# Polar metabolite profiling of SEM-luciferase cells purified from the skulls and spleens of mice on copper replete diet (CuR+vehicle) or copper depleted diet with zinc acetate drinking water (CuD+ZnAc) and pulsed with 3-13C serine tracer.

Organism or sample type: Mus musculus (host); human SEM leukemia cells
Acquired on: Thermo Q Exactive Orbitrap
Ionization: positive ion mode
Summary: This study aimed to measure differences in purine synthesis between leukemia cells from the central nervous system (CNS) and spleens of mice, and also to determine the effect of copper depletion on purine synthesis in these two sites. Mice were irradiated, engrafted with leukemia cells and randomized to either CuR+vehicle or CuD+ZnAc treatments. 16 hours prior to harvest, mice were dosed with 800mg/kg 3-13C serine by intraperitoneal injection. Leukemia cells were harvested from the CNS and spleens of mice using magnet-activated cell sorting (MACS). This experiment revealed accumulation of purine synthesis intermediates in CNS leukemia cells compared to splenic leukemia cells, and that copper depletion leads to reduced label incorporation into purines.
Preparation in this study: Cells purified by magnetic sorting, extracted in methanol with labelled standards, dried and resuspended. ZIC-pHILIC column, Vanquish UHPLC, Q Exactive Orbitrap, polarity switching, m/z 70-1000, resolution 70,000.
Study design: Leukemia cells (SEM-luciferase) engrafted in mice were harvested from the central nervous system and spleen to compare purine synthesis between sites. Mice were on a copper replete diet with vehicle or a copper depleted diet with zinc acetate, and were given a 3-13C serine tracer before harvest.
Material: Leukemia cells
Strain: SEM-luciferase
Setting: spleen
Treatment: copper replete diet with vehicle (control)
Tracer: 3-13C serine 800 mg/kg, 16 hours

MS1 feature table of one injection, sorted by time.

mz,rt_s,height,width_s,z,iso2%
708.455,485,3.4e5,22,-,-
490.502,485,2.6e5,13,-,-
583.081,486,1.2e6,15,1,-
598.065,486,1.0e6,8,-,-
522.087,486,1.0e6,7,-,-
104.136,486,9.6e5,47,-,-
465.070,486,5.3e5,6,-,-
138.054,486,1.9e5,13,-,-
723.080,487,1.1e6,7,-,-
110.027,487,9.7e5,15,-,-
163.977,487,6.8e5,10,-,-
73.789,487,6.1e5,16,-,-
648.028,487,6.1e5,14,-,-
324.009,487,6.0e5,27,-,-
130.057,487,5.4e5,25,-,-
413.984,487,4.0e5,13,-,-
771.991,487,2.6e5,9,-,-
122.081,487,2.5e5,9,-,-
147.067,489,1.2e6,7,-,-
583.058,489,8.9e5,7,2,-
147.027,489,8.5e5,24,-,-
126.015,489,8.3e5,11,-,-
73.790,489,8.2e5,15,-,-
833.114,489,7.6e5,7,-,-
521.961,489,7.0e5,22,-,-
542.034,489,5.6e5,11,-,-
449.011,489,4.6e5,19,-,-
106.086,489,4.1e5,42,-,-
646.975,489,3.2e5,16,-,-
185.058,489,3.1e5,11,-,-
104.094,489,2.8e5,33,-,-
120.080,489,2.4e5,21,-,-
384.130,489,2.1e5,10,-,-
645.065,490,1.2e6,9,2,-
147.123,490,1.0e6,17,-,-
707.572,490,8.4e5,8,-,-
130.089,490,5.7e5,13,-,-
560.045,490,5.5e5,19,-,-
132.056,490,3.8e5,41,-,-
73.900,490,3.2e5,15,-,-
